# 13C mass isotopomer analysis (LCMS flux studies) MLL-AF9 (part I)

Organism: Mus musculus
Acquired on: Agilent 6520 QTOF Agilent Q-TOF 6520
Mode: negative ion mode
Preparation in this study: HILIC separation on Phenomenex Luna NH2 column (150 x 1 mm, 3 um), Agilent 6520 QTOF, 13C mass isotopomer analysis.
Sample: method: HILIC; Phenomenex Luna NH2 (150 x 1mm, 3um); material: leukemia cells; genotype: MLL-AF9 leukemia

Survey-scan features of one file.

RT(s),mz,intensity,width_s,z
591,187.071,1.3e4,72,-
593,443.129,1.7e4,280,-
593,521.107,9.4e3,137,-
596,834.529,6.1e3,117,-
604,746.513,7.0e3,164,-
606,214.047,5.8e4,22,1
606,739.512,6.1e3,179,-
610,519.108,1.9e4,171,-
612,714.507,8.0e3,125,-
626,325.032,1.0e4,125,-
628,441.131,3.9e4,282,-
628,576.495,1.7e4,112,-
631,255.159,8.4e3,33,1
631,520.110,7.6e3,134,-
632,247.040,1.5e4,96,-
632,367.242,7.0e3,124,1
635,135.029,1.6e4,65,-
640,249.030,7.3e3,78,-
640,577.498,6.4e3,110,-
656,245.042,1.3e4,27,-
670,268.799,1.0e4,48,-
670,92.927,6.6e3,59,-
673,116.972,7.4e3,43,-
673,270.797,6.6e3,45,-
674,141.016,5.6e4,47,-
676,59.014,1.3e4,54,-
679,266.802,6.3e3,48,-
682,151.025,6.9e4,28,-
682,258.920,1.2e4,129,1
690,245.042,4.0e4,9,1
694,195.050,3.9e4,10,1
707,308.097,3.6e4,9,1
712,195.049,1.8e4,9,1
714,290.087,2.5e4,8,1
714,326.062,9.4e3,9,-
730,111.019,1.2e4,9,1
730,283.067,7.1e3,10,1
731,287.051,2.7e4,9,1
732,267.071,1.1e4,8,-
735,193.035,1.4e4,8,1
743,167.020,7.2e4,7,1
752,333.059,9.0e3,9,1
753,794.548,6.6e3,160,-
758,173.103,3.1e4,51,1
758,131.082,7.8e3,51,-
762,189.987,1.6e4,8,1
763,287.048,5.9e4,7,1
763,154.010,1.2e4,10,1
763,114.019,8.5e3,7,-
763,309.030,7.6e3,7,-
763,211.969,7.3e3,9,-
763,71.014,6.1e3,8,-
764,132.029,3.5e5,8,1
764,115.003,2.0e4,8,-
764,88.040,9.2e3,8,1
764,331.012,7.8e3,6,-
767,301.064,3.8e4,7,1
767,323.046,9.6e3,7,1
772,146.045,9.3e5,12,1
772,128.035,1.3e5,12,1
772,315.080,1.0e5,11,1
772,168.027,4.4e4,14,-
772,337.061,3.2e4,11,1
772,102.056,9.7e3,11,1
773,204.003,4.0e4,15,1
773,359.043,1.6e4,12,1
777,225.985,1.2e4,16,1
782,574.495,6.2e3,57,1
785,443.129,9.8e3,73,-
793,540.052,3.3e4,10,1
793,720.060,9.2e3,8,1
793,442.133,7.0e3,73,-
793,662.101,6.4e3,9,1
796,523.076,2.5e4,9,1
797,545.059,8.4e3,9,1
797,487.099,7.0e3,9,1
798,441.131,2.0e4,73,-
807,903.965,7.9e3,21,-
810,903.464,8.1e3,21,1
812,247.040,8.6e3,73,-
813,519.108,9.5e3,70,-
815,325.030,6.6e3,73,-
818,634.245,6.2e3,82,-
820,616.234,9.3e3,166,-
827,232.924,1.2e4,70,-
831,208.933,9.5e3,69,-
831,258.920,9.1e3,90,-
838,311.185,4.3e4,10,1
838,409.235,8.9e3,11,1
839,445.052,4.6e4,7,1
840,289.114,4.8e4,7,1
841,271.103,7.5e3,7,-
841,258.038,6.5e3,7,1
841,311.096,6.5e3,7,1
845,242.078,1.0e4,21,1
846,168.042,6.1e4,14,1
846,395.254,1.7e4,10,1
847,218.034,1.6e4,13,-
849,423.287,6.3e3,11,1
852,491.728,5.8e3,8,2
853,824.380,1.1e5,7,1
853,984.464,1.5e4,7,1
854,854.390,1.5e4,8,1
856,311.184,9.0e3,7,1
856,309.167,7.2e3,8,-
856,796.226,7.2e3,10,1
856,344.030,7.1e3,16,-
857,306.075,1.5e6,15,1
857,272.088,6.3e4,15,1
857,328.057,6.2e4,17,1
857,635.141,2.7e4,11,1
857,128.034,1.3e4,16,-
857,288.065,9.5e3,16,1
857,260.087,7.2e3,11,-
857,325.166,6.7e3,13,-
857,640.140,6.0e3,8,1
858,143.045,1.7e4,15,1
858,228.098,9.6e3,16,-
858,254.077,9.3e3,14,1
858,660.131,6.5e3,7,1
859,353.047,3.9e4,8,1
862,615.261,6.5e3,8,-
863,454.110,2.3e4,11,1
866,140.011,1.0e4,13,-
867,229.133,1.0e4,7,1
867,243.158,6.7e3,8,-
867,259.129,6.5e3,6,-
868,318.075,2.5e4,17,-
869,245.113,2.0e4,8,-
870,293.113,8.1e3,7,1
871,208.933,6.3e3,25,-
872,231.098,1.3e4,8,-
872,251.058,6.9e3,7,-
876,203.068,9.5e3,5,-
876,257.077,9.2e3,7,-
877,247.093,6.6e3,6,-
878,231.062,1.7e4,6,-
878,243.062,1.6e4,7,-
879,188.055,4.2e4,7,-
879,261.072,1.2e4,7,-
879,233.077,8.8e3,9,-
880,218.065,6.1e4,7,1
881,187.095,1.3e4,9,-
882,174.039,1.6e5,6,1
882,130.050,3.5e4,6,-
882,161.044,1.9e4,7,1
882,204.049,7.6e3,7,-
884,251.003,8.0e3,7,-
884,145.051,6.3e3,6,-
885,147.029,1.3e5,6,1
885,129.018,4.6e4,6,-
885,112.040,6.4e3,7,-
887,241.143,6.4e3,10,-
890,117.017,3.8e4,9,1
893,133.013,4.9e5,13,1
893,275.021,1.2e5,9,1
893,274.024,2.7e4,9,-
893,174.969,6.6e3,10,1
894,115.003,1.4e5,13,1
894,308.991,4.5e4,10,1
894,71.014,2.8e4,13,1
894,386.968,9.8e3,9,1
897,613.139,3.5e4,9,1
899,572.079,7.6e3,8,1
900,236.987,2.1e4,20,1
902,129.019,3.4e4,9,1
902,85.029,1.0e4,9,1
903,132.030,6.4e3,8,-
904,300.048,6.5e3,7,-
905,378.096,8.9e3,9,1
905,314.964,5.8e3,15,1
906,628.055,3.8e4,8,1
906,302.532,9.0e3,9,2
906,563.067,7.5e3,9,1
907,606.074,5.5e5,8,1
907,610.086,2.9e4,8,1
907,784.148,7.8e3,9,1
910,171.064,2.6e4,7,1
910,127.075,1.2e4,7,1
910,535.036,1.0e4,7,1
911,252.914,1.3e4,7,-
911,587.027,1.1e4,9,-
911,571.066,9.4e3,8,1
911,589.035,6.5e3,9,1
912,565.046,1.8e5,8,1
912,567.052,1.1e5,8,1
914,174.937,2.9e4,8,-
914,664.115,5.8e3,9,1
915,171.004,3.1e4,10,1
915,326.976,7.9e3,9,1
916,96.964,6.1e3,5,-
917,300.047,7.7e3,9,1
917,356.987,6.1e3,7,-
918,229.009,3.8e4,7,1
918,382.098,1.1e4,10,1
919,288.949,3.3e4,7,1
919,289.031,1.8e4,9,1
919,425.079,1.3e4,8,1
919,198.953,8.9e3,7,1
919,287.952,8.6e3,7,-
922,259.021,4.4e4,11,1
922,261.028,2.5e4,10,1
925,322.043,6.8e4,7,-
925,373.098,3.9e4,8,1
926,121.028,1.7e4,8,1
926,165.018,1.2e4,7,1
929,323.028,2.4e5,8,1
929,380.985,9.7e3,8,-
929,326.037,9.6e3,9,-
929,327.039,8.2e3,8,-
929,478.982,7.3e3,8,1
929,382.989,7.1e3,9,1
930,401.004,2.0e4,8,1
930,647.064,1.4e4,7,1
931,670.091,2.9e4,7,1
931,210.999,5.8e3,11,1
932,112.936,7.4e3,7,-
933,346.055,5.3e5,9,1
933,693.117,4.7e4,7,1
933,404.013,2.6e4,11,1
933,424.032,2.0e4,8,1
933,349.066,1.0e4,11,-
933,350.068,9.1e3,10,1
933,502.009,7.5e3,8,1
934,349.063,1.0e4,8,-
934,715.100,9.5e3,7,1
937,236.022,2.0e4,8,-
938,266.033,1.1e4,9,1
942,232.923,1.3e4,23,1
943,250.038,3.7e4,9,1
944,129.018,7.5e3,9,-
945,208.933,9.2e3,22,-
945,588.074,8.6e3,8,1
946,441.131,7.5e3,22,-
947,606.075,6.4e3,8,1
948,604.068,9.5e3,8,1
949,258.920,1.3e4,41,-
952,611.144,1.5e5,9,1
952,633.125,1.6e4,9,1
952,305.067,1.3e4,9,2
958,330.902,5.9e3,18,-
959,312.891,1.4e4,24,-
960,252.923,1.4e4,22,-
960,263.004,5.8e3,28,1
961,296.869,1.7e4,15,-
962,216.927,1.7e4,17,-
962,294.880,7.4e3,19,-
962,156.934,6.1e3,22,-
963,334.878,8.5e3,14,-
964,314.885,2.5e4,15,-
964,134.893,2.1e4,12,1
964,254.913,1.7e4,15,-
964,176.936,1.6e4,15,-
964,194.944,1.4e4,14,-
964,374.846,1.3e4,14,1
964,194.905,1.0e4,14,-
964,434.815,8.9e3,14,-
964,558.063,8.5e3,35,-
964,356.841,7.3e3,15,-
965,234.913,2.8e4,21,-
965,236.903,2.5e4,14,1
965,198.917,7.3e3,19,-
965,96.969,5.9e3,18,-
966,174.946,5.3e4,22,-
976,379.048,3.6e4,8,2
976,261.071,1.1e4,10,1
977,247.055,2.3e4,9,1
977,229.045,1.1e4,9,-
977,317.099,6.3e3,6,1
979,771.282,1.1e4,8,1
980,303.083,1.4e4,8,-
983,289.067,4.2e4,8,1
983,271.056,2.4e4,8,-
984,362.050,1.0e5,8,1
988,208.933,6.0e3,19,-
993,372.970,2.0e4,17,1
993,205.035,6.3e3,18,-
994,411.076,8.3e3,13,1
995,191.019,3.7e5,11,1
995,294.993,8.7e4,13,1
995,347.039,5.4e4,8,1
995,111.008,3.1e4,11,-
995,129.019,1.3e4,12,1
995,173.008,8.6e3,6,1
995,147.029,6.0e3,12,1
996,111.009,3.3e4,9,-
996,112.013,5.8e3,13,-
997,293.996,2.1e4,13,-
997,173.004,8.1e3,19,1
998,126.055,7.2e3,11,1
999,204.032,1.4e4,13,-
999,248.023,1.1e4,12,-
1004,157.013,5.9e3,8,-
1006,451.305,1.1e4,11,1
1010,579.026,2.5e4,8,1
1013,479.300,1.4e4,10,1
1013,437.289,6.6e3,19,1
1015,742.067,1.3e4,9,1
1017,175.042,6.0e3,103,-
1022,196.975,6.5e3,11,-
1032,286.911,5.8e3,46,-
1033,312.907,5.9e3,52,-
1036,402.010,3.5e4,9,-
1038,168.990,6.5e3,9,-
1046,465.284,1.0e4,12,1
1046,424.976,6.5e3,10,-
1047,402.994,1.1e5,10,1
1049,480.971,6.2e3,9,1
1051,426.022,4.4e5,9,1
1051,503.998,1.8e4,8,1
1051,853.051,1.0e4,7,1
1052,448.003,2.0e4,10,1
1052,463.977,1.8e4,10,1
1052,430.034,9.5e3,9,1
1052,483.979,7.5e3,11,-
1052,346.055,7.3e3,9,-
1088,462.065,3.5e4,10,1
1088,500.021,9.2e3,10,1
1088,463.067,7.5e3,8,1
1088,230.528,6.3e3,12,2
1091,338.988,1.7e4,10,1
1091,340.994,7.1e3,10,1
1097,442.016,1.8e4,10,1
1113,481.976,1.0e4,10,-
1114,744.084,7.2e3,10,1
1123,482.960,3.3e4,11,1
1123,520.916,1.1e4,11,1
1125,565.929,6.3e3,12,1
1126,505.987,1.5e5,12,1
1126,543.942,4.9e4,12,1
1126,426.020,2.3e4,13,1
1126,527.967,1.1e4,13,1
1127,581.899,8.7e3,14,1
1144,247.040,6.4e3,231,-
1272,232.923,1.9e4,225,-
1365,332.915,5.9e3,360,1
1366,257.924,1.2e4,370,-
1369,314.905,6.4e3,337,1
1370,259.920,9.5e3,349,-
1371,260.918,6.3e3,358,-
1386,258.920,4.7e4,374,-
1388,996.011,1.2e4,5,-
1401,330.918,1.2e4,389,-
1403,276.931,6.4e3,352,-
1417,208.934,1.1e4,536,-
1422,312.907,1.4e4,353,-
1457,286.911,6.4e3,367,-
1472,336.898,1.4e4,318,-
1499,996.013,1.4e4,4,1
1574,232.924,2.8e4,323,-
1578,172.957,5.8e4,378,-
1581,136.936,1.3e4,297,-
1584,154.947,4.4e4,293,-
1584,292.891,8.0e3,44,-
1586,173.957,6.8e3,308,-
1594,293.174,6.9e3,7,1
1604,235.180,3.7e4,8,-
1604,271.154,1.5e4,7,-
1605,236.178,8.1e3,11,-
1611,211.078,7.5e4,12,1
1611,93.034,3.8e4,11,1
1611,325.033,1.9e4,14,1
1611,289.056,1.7e4,16,1
1611,227.200,6.6e3,7,-
1612,271.100,5.1e4,10,1
1612,59.014,3.1e4,10,1
1613,265.147,8.5e3,6,1
1614,297.152,6.9e3,7,1
1615,399.051,2.7e4,12,1
1618,311.167,1.3e4,8,1
1621,255.231,2.4e4,10,1
1621,281.247,6.0e3,10,1
1622,325.183,1.1e4,8,1
1624,321.074,2.0e4,18,1
1625,285.097,1.7e5,9,1
1625,345.116,3.6e4,9,1
1625,459.018,1.1e4,13,1
1625,461.023,7.4e3,10,1
1626,339.198,8.0e3,8,1
1628,473.070,1.2e4,11,1
1633,283.263,8.8e3,14,1
1634,519.109,2.8e5,17,1
1635,383.065,2.3e4,10,1
1636,347.089,5.9e3,11,1
1640,533.036,1.2e4,14,1
1642,359.116,5.0e4,11,1
1642,395.092,1.6e4,12,1
1642,223.027,7.6e3,11,1
1645,579.075,6.5e4,15,1
1646,543.099,2.6e4,13,1
1647,441.131,1.6e6,17,1
1647,405.155,7.2e5,11,1
1647,465.174,2.8e5,12,1
1647,834.527,2.4e4,22,1
1647,311.113,7.4e3,12,1
1647,597.112,6.6e3,18,1
1648,760.512,1.5e5,19,1
1648,593.127,5.2e4,14,1
1648,599.230,3.4e4,8,1
1648,539.140,1.3e4,12,1
